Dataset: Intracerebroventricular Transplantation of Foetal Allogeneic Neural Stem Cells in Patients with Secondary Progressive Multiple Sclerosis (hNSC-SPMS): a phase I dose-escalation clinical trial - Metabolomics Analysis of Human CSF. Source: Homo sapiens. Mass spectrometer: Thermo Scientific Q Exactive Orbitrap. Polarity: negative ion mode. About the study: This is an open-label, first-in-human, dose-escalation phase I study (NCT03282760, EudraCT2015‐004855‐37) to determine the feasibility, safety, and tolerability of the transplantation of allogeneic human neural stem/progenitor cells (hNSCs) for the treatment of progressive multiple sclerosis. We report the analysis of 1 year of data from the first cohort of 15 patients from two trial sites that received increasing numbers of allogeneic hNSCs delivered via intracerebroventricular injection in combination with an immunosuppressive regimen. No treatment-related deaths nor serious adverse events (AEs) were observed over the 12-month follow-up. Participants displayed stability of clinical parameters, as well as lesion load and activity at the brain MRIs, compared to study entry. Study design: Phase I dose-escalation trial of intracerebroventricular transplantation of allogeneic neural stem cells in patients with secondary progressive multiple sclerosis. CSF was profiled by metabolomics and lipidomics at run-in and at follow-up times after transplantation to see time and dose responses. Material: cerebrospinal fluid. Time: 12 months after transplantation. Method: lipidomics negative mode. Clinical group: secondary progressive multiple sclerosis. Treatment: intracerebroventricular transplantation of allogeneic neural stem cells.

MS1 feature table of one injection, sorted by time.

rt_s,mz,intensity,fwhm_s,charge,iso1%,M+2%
278,477.2139,3.8e4,63,-,-,-
278,447.1347,2.1e4,44,-,-,-
278,715.0395,1.1e4,4,-,-,-
278,207.1386,1.0e4,7,-,-,-
278,475.3836,8.9e3,4,-,-,-
278,169.0862,8.1e3,3,-,-,-
278,643.5765,7.5e3,3,-,-,-
278,167.0193,7.1e3,5,-,-,-
279,177.1026,9.7e3,5,-,-,-
280,567.2973,1.9e4,44,-,-,-
280,245.9839,9.1e3,5,-,-,-
280,270.2525,7.7e3,2,-,-,-
280,497.1680,7.5e3,3,-,-,-
280,443.2427,1.1e4,6,-,-,-
280,391.1921,1.1e4,12,-,-,-
280,195.0771,9.1e3,3,-,-,-
280,720.3480,8.2e3,6,-,-,-
280,222.9520,3.3e4,45,-,-,-
280,200.1288,8.4e3,6,-,-,-
281,279.0397,1.8e4,50,-,-,-
281,275.0454,1.1e4,20,-,-,-
281,199.0458,9.8e3,7,-,-,-
282,334.9704,3.7e4,6,1,23,43
282,361.9900,3.5e4,26,-,-,-
282,190.8586,1.9e4,31,-,-,-
282,377.9677,1.8e4,4,-,-,-
282,247.0139,1.8e4,30,-,-,-
282,347.9743,1.7e4,5,-,-,-
282,350.9484,1.5e4,9,-,-,-
282,192.9944,1.3e4,52,-,-,-
282,320.9549,1.3e4,28,-,-,-
282,188.9713,1.2e4,12,-,-,-
282,330.9838,1.2e4,18,-,-,-
282,554.3469,1.2e4,7,-,-,-
282,374.9928,1.2e5,4,1,12,54
282,219.9774,1.2e5,34,-,-,-
282,203.9996,9.8e4,33,1,12,18
282,176.9804,8.7e4,35,1,15,42
282,192.9582,8.2e4,48,-,-,-
282,344.9996,7.4e4,3,1,17,-
282,220.9958,6.8e4,27,-,-,-
282,329.0221,4.9e4,4,1,35,30
282,194.9552,3.3e4,29,-,-,-
282,346.0123,3.0e4,5,-,-,-
282,501.0272,3.0e4,3,1,36,-
282,360.9773,2.5e4,4,-,-,-
282,341.1095,1.7e4,4,-,-,-
282,171.0142,1.5e4,30,-,-,-
282,364.9889,1.5e4,3,-,-,-
282,394.9613,1.4e4,5,-,-,-
282,320.9905,1.4e4,3,-,-,-
282,485.0492,1.4e4,2,-,-,-
282,279.0760,1.3e4,3,-,-,-
282,172.9935,1.1e4,8,-,-,-
282,212.9477,1.0e4,2,-,-,-
282,316.9654,1.0e4,4,-,-,-
282,378.9504,7.9e3,2,-,-,-
283,224.0322,6.9e4,74,-,-,-
283,379.0043,5.3e4,3,1,33,-
283,377.9856,3.6e4,9,-,-,-
283,394.9818,3.2e4,3,1,24,-
283,194.9814,3.0e4,4,-,-,-
283,393.9630,2.9e4,6,-,-,-
283,222.9769,2.8e4,4,-,-,-
283,174.9918,2.7e4,7,-,-,-
283,456.9959,1.9e4,3,-,-,-
283,201.3224,1.9e4,5,-,-,-
283,517.0046,1.7e4,3,-,-,-
283,476.9854,1.6e4,3,-,-,-
283,190.9855,1.6e4,32,-,-,-
283,217.3365,1.5e4,4,-,-,-
283,336.9941,1.4e4,2,-,-,-
283,525.1126,8.5e3,4,-,-,-
283,238.9898,5.6e4,4,-,-,-
283,237.9924,5.6e4,4,-,-,-
283,157.0349,5.2e4,5,-,-,-
283,441.0184,4.4e4,3,-,-,-
283,392.9658,4.2e4,4,-,-,-
283,425.0411,3.7e4,3,1,40,-
283,378.9842,3.6e4,4,1,33,-
283,254.9488,3.1e4,3,-,-,-
283,284.9911,2.4e4,3,-,-,-
283,243.9532,1.8e4,15,-,-,-
283,286.0008,1.8e4,24,-,-,-
283,427.0029,1.7e4,2,-,-,-
283,523.0214,1.4e4,2,-,-,-
283,418.9969,1.4e4,2,-,-,-
283,289.0070,1.3e4,2,-,-,-
283,301.9813,1.3e4,2,-,-,-
283,200.7272,1.2e4,3,-,-,-
283,412.9544,1.0e4,3,-,-,-
283,365.0323,5.9e4,3,-,-,-
283,303.0229,4.9e4,2,-,-,-
283,400.9991,4.5e4,2,-,-,-
283,178.9501,4.1e4,2,-,-,-
283,381.0106,4.0e4,3,-,-,-
283,269.0135,3.8e4,3,-,-,-
283,318.9944,2.7e4,4,1,30,-
283,161.0097,2.5e4,3,-,-,-
283,276.9317,2.3e4,2,-,-,-
283,194.9279,2.3e4,2,-,-,-
283,463.0126,1.7e4,3,-,-,-
283,434.2186,1.5e4,10,-,-,-
283,211.9190,1.5e4,3,-,-,-
283,229.9296,1.5e4,9,-,-,-
283,351.0165,1.3e4,2,-,-,-
283,458.9915,1.3e4,2,-,-,-
284,316.9792,4.5e4,3,-,-,-
284,238.9691,3.8e4,28,-,-,-
284,260.9541,3.7e4,2,-,-,-
284,238.8919,3.6e4,4,-,-,-
284,325.0172,3.4e4,3,-,-,-
284,271.9410,3.1e4,4,-,-,-
284,398.9825,2.8e4,3,-,-,-
284,447.0354,2.7e4,2,-,-,-
284,407.0205,2.4e4,2,-,-,-
284,317.9768,2.3e4,3,-,-,-
284,174.9540,2.1e4,40,-,-,-
284,243.0138,2.1e4,2,-,-,-
284,172.9573,2.0e4,3,-,-,-
284,215.0047,1.8e4,3,-,-,-
284,318.9745,1.6e4,2,-,-,-
284,260.8741,1.6e4,2,-,-,-
284,196.9940,1.4e4,3,-,-,-
284,291.0078,1.4e4,3,-,-,-
284,168.0020,1.3e4,3,-,-,-
284,127.0002,1.3e4,3,-,-,-
284,240.9687,1.2e4,32,-,-,-
284,220.9604,1.2e4,5,-,-,-
284,176.9495,1.1e4,6,-,-,-
284,156.9900,9.7e3,3,-,-,-
285,141.0523,4.1e4,12,-,-,-
285,174.9334,1.2e4,4,-,-,-
285,277.1563,7.4e3,7,-,-,-
285,222.6793,1.7e4,20,-,-,-
285,286.2029,8.8e3,3,-,-,-
285,159.9748,4.4e4,15,-,-,-
285,156.9801,1.6e4,34,-,-,-
285,171.0768,9.5e3,4,-,-,-
285,240.1607,9.3e3,13,-,-,-
285,204.1236,8.8e3,9,-,-,-
285,214.1084,8.5e3,2,-,-,-
285,278.1513,8.3e3,9,-,-,-
285,243.1352,8.1e3,4,-,-,-
285,180.0660,6.6e3,2,-,-,-
285,263.1405,6.4e3,2,-,-,-
285,254.1399,6.1e3,3,-,-,-
286,272.1508,1.3e4,5,-,-,-
286,596.1223,1.1e4,9,-,-,-
286,178.0867,1.1e4,3,-,-,-
286,229.1444,1.0e4,3,-,-,-
286,543.1197,9.6e3,6,-,-,-
286,322.1777,8.9e3,4,-,-,-
286,238.1449,7.3e3,8,-,-,-
286,139.0754,6.1e3,9,-,-,-
286,131.0702,5.8e3,2,-,-,-
287,253.1196,7.7e3,2,-,-,-
287,221.0489,7.1e3,3,-,-,-
287,229.0254,5.6e3,3,-,-,-
287,223.3759,2.8e4,6,-,-,-
287,135.0472,1.4e4,6,-,-,-
287,239.4459,9.2e3,5,-,-,-
287,243.1603,7.9e3,6,-,-,-
287,222.6836,1.9e4,5,-,-,-
287,341.2084,9.3e3,10,-,-,-
287,747.1368,9.0e3,8,-,-,-
287,427.0189,8.9e3,7,-,-,-
287,317.0726,7.5e3,8,-,-,-
288,410.9875,1.7e4,6,-,-,-
288,448.0649,1.4e4,11,-,-,-
288,669.1209,8.9e3,9,-,-,-
288,583.1025,8.6e3,4,-,-,-
288,199.0973,8.3e3,8,-,-,-
288,316.0754,2.0e4,11,-,-,-
288,232.0615,9.3e3,13,-,-,-
288,250.1450,9.2e3,7,-,-,-
288,438.8231,8.1e3,14,-,-,-
288,299.2594,7.8e3,8,-,-,-
288,167.0440,7.1e3,4,-,-,-
288,130.0862,6.3e3,7,-,-,-
288,145.0762,5.7e3,3,-,-,-
289,247.0179,1.9e4,10,-,-,-
289,418.3263,1.8e4,7,-,-,-
289,392.0740,1.3e4,14,-,-,-
289,433.1209,1.3e4,12,-,-,-
289,431.0331,1.1e4,7,-,-,-
289,221.0667,9.4e3,12,-,-,-
289,671.1000,4.7e4,7,1,61,49
289,449.0438,2.0e4,7,-,-,-
289,611.1331,1.4e4,7,-,-,-
289,596.1017,1.2e4,11,-,-,-
289,243.0534,1.0e4,14,-,-,-
289,449.0619,8.8e3,9,-,-,-
289,525.1335,8.7e3,5,-,-,-
289,202.1444,6.9e3,12,-,-,-
289,159.9383,6.9e3,6,-,-,-
289,270.9790,6.9e3,5,-,-,-
289,581.1046,2.7e4,10,1,44,-
289,524.0813,2.1e4,6,-,-,-
289,345.0160,1.4e4,14,-,-,-
